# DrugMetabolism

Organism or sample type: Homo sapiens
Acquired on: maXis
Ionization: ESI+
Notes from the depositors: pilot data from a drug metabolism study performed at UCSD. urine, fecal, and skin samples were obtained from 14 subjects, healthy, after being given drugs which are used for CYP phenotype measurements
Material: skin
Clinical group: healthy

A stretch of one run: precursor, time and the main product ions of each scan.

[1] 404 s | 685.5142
81.0248 35
99.0741 13
101.0905 21
108.0814 24
115.1061 67
117.0856 88
166.1239 25
173.1508 100
175.1290 37
185.1324 47
195.1454 14
214.1537 76
231.1931 32
233.1713 21
243.1756 46
272.1977 19
291.2194 15
487.3257 14

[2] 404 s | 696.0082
115.1047 29
173.1477 23
174.1571 16
175.1313 16
177.1203 11
185.1285 10
232.1552 9
233.1729 11
243.1767 25
267.1760 25
272.1950 12
273.1628 10
311.2185 9
389.2447 12
447.2899 10
467.3093 14
496.3280 11
696.0076 100

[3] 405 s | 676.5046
101.0915 10
115.0699 8
115.1067 83
116.1108 10
117.0862 100
173.1509 80
174.1466 8
175.1304 65
176.1350 9
231.1931 9
233.1734 44
234.1772 7
291.2163 13
337.1050 25
349.2583 7
365.1358 47
366.1397 9
407.3004 7

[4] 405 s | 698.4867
81.0265 1
101.0912 1
115.1056 1
173.1508 3
175.1326 1
185.1315 1
186.1223 1
214.1516 2
231.1901 1
243.1739 1
272.1970 1
283.2640 1
359.2590 1
438.2979 1
554.8715 1
696.0071 4
696.5165 4
698.4861 100

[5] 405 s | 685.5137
81.0245 39
101.0907 21
108.0803 19
115.0694 14
115.1066 64
117.0860 66
137.0996 10
173.1516 100
174.1539 12
175.1305 43
185.1322 43
214.1530 71
231.1923 20
233.1728 27
243.1739 36
272.1948 21
291.2163 18
387.2678 9

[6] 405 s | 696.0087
81.0248 22
101.0906 31
115.1033 23
117.0900 38
173.1512 65
175.1251 30
185.1319 30
186.1197 26
214.1525 48
231.1964 46
233.1674 25
243.1679 39
272.1962 38
409.2679 23
545.3598 22
687.4854 22
693.5370 25
696.0052 100

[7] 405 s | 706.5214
115.0725 15
115.1066 44
117.0870 33
159.1359 8
173.1509 36
174.1567 7
175.1309 37
231.1911 11
233.1743 26
283.2649 8
291.2144 12
349.2593 9
365.1345 100
366.1410 18
407.2952 8
409.2606 7
704.4672 20
704.9717 8

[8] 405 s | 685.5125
81.0250 38
101.0904 14
108.0805 13
115.1069 68
117.0856 65
173.1505 99
174.1540 15
175.1294 50
185.1316 71
214.1533 100
231.1935 31
233.1731 41
243.1742 65
272.1956 30
289.2368 13
291.2170 12
301.2166 15
429.2867 12

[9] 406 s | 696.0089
81.0252 15
115.1065 24
117.0855 29
173.1503 18
175.1299 10
185.1330 13
186.1215 17
214.1542 26
215.1484 13
231.1909 13
243.1756 18
272.1942 18
289.2396 11
301.2096 17
301.7220 13
496.3242 12
621.4208 11
696.0095 100

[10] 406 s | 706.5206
115.0689 16
115.1061 24
116.1087 8
117.0863 69
157.1194 9
173.1507 57
175.1304 37
231.1908 13
233.1730 34
283.2601 10
284.2700 7
291.2121 10
365.1375 100
366.1411 23
465.3511 7
539.2749 7
704.4705 19
704.9720 15

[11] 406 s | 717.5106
81.0246 23
87.0384 12
101.0911 21
115.1082 100
117.0864 35
157.1181 13
173.1507 73
174.1557 22
185.1333 11
214.1533 37
231.1931 39
233.1713 26
243.1739 40
272.1948 40
291.2149 11
301.2165 19
663.4493 18
714.5545 18

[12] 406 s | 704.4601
108.0804 11
115.1084 41
117.0875 39
173.1506 77
175.1304 30
203.1641 9
232.1912 15
233.1718 29
234.1784 9
283.2617 21
284.2660 8
291.2176 30
365.1362 100
366.1402 14
386.2237 9
699.9852 9
700.4949 15
700.9964 21

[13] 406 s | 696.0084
81.0244 12
115.1068 32
117.0855 24
173.1487 45
175.1316 16
185.1318 13
186.1213 17
214.1524 32
215.1397 11
231.1938 12
243.1740 23
272.1963 25
291.2132 10
301.2215 11
301.7173 10
389.2535 11
688.0007 15
696.0078 100

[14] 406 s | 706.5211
101.0915 25
108.0789 13
115.0690 10
115.1056 51
117.0888 35
118.0914 11
157.1205 11
173.1488 56
174.1498 10
175.1281 46
176.1370 10
203.1611 10
233.1729 34
291.2139 23
365.1356 100
366.1393 25
704.4694 24
704.9614 21

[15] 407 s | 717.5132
101.0886 17
115.1073 57
117.0865 19
173.1486 100
175.1308 15
185.1315 22
214.1521 71
231.1894 35
233.1720 19
243.1754 44
269.2452 11
272.1982 23
272.7007 11
298.7265 11
301.2153 18
301.7175 22
713.5574 37
714.5626 29

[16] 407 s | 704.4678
101.0884 8
115.0697 11
115.1050 72
117.0860 78
173.1521 81
174.1409 11
175.1309 41
231.1972 9
233.1720 43
283.2612 23
291.2152 13
349.2576 14
365.1342 100
366.1382 18
407.3064 10
700.4859 14
700.9925 25
704.4710 16

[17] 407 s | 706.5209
101.0903 15
108.0809 10
115.1064 52
117.0863 88
137.1029 17
173.1505 40
174.1503 12
175.1299 56
231.1916 13
233.1724 36
234.1765 10
253.2126 11
291.2164 18
365.1344 100
366.1407 12
407.3020 11
704.4619 37
704.9682 24

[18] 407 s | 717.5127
115.1070 50
116.1121 11
117.0883 26
173.1515 100
174.1569 14
175.1263 13
185.1319 30
214.1508 52
233.1745 15
243.1739 29
272.1933 38
301.7151 12
330.2411 11
347.2808 12
687.9873 10
713.5406 24
714.5578 50
715.5619 16

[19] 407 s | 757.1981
99.0741 62
117.0849 61
157.1174 59
175.1291 70
186.1228 52
195.1490 42
233.1743 59
247.8276 61
306.2038 56
331.2187 65
409.2596 48
438.2873 76
467.3049 100
496.3300 49
496.8278 45
583.8889 48
612.9135 46
640.4188 43

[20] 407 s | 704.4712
99.0746 9
101.0906 11
115.1060 45
117.0851 82
173.1504 63
174.1522 12
175.1270 49
176.1314 11
227.1940 8
233.1727 37
291.2142 13
356.1980 11
365.1346 100
366.1407 12
407.3082 9
700.4966 17
700.9840 19
701.5656 8

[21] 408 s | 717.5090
81.0255 19
115.1075 70
117.0856 27
173.1502 100
174.1544 20
185.1298 29
214.1543 48
231.1929 27
233.1741 31
243.1777 33
272.1954 27
289.2345 12
301.2185 28
389.2596 13
687.9966 16
713.5544 35
714.5566 37
715.5479 20

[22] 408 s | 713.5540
115.1085 49
117.0847 21
173.1487 36
175.1282 21
204.1621 9
214.1537 27
243.1720 11
269.7114 10
272.1963 15
291.2224 10
371.2450 10
447.2987 10
563.3671 10
621.4138 13
710.8010 11
711.1310 18
711.5723 23
713.5533 100

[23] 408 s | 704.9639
101.0917 11
115.0700 15
115.1061 34
117.0879 26
173.1140 9
173.1501 56
174.1505 10
175.1276 19
176.1332 9
195.1449 7
233.1710 31
283.2596 7
291.2153 7
349.2546 12
365.1362 100
366.1412 21
407.2958 7
704.9691 17

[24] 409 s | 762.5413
99.0743 49
108.0804 37
115.0684 28
117.0851 90
157.1172 34
166.1225 36
174.0659 24
175.1281 46
195.1443 49
204.1548 27
232.1079 45
233.1692 100
255.2348 27
262.1877 29
267.1768 27
357.1996 23
445.2312 52
737.5072 26

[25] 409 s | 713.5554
115.1063 22
117.0854 11
157.1200 7
166.1256 8
173.1498 18
175.1293 21
185.1301 20
214.1546 16
231.1936 10
233.1828 9
243.1758 11
244.1637 7
272.1948 14
298.7445 7
301.2224 11
661.4401 7
711.5743 30
713.5544 100

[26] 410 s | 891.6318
99.0743 29
117.0870 54
175.1295 53
223.0607 27
244.1656 43
299.0613 55
331.2250 30
355.0648 100
356.0641 35
371.1002 93
372.1025 56
429.0875 45
445.1194 64
447.3000 26
503.1069 33
679.4591 29
795.5572 26
888.1060 72

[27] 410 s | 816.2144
117.0860 26
149.0363 12
225.0386 12
239.0886 41
282.0587 11
285.0097 28
299.0591 27
301.0532 14
355.0709 100
356.0672 40
357.0547 25
357.0854 12
359.0298 16
373.0725 14
409.2618 11
415.0402 24
813.6141 36
814.6043 25

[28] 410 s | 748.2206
87.0385 30
108.0803 43
115.0723 45
117.0857 87
137.1026 29
157.1192 41
166.1243 87
175.1281 100
186.1235 29
215.1438 30
233.1741 52
235.1592 21
291.2141 28
389.2489 20
407.2991 21
447.2949 30
505.3399 30
621.4136 22

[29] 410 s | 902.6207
101.0889 4
186.1207 4
221.1456 4
264.1853 4
359.0352 5
506.3445 5
575.5002 4
585.4766 4
792.4117 4
795.5233 5
853.5836 6
898.7258 4
899.2936 4
899.3441 4
899.6399 13
899.9523 6
900.6557 9
902.6223 100

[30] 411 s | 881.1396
87.0405 16
99.0737 16
115.0721 49
117.0852 52
137.1039 18
157.1217 28
158.1182 15
166.1261 37
175.1300 100
204.1543 26
215.1647 16
233.1743 96
262.1948 29
289.2043 17
291.2163 40
349.2616 18
465.3435 20
483.3532 20
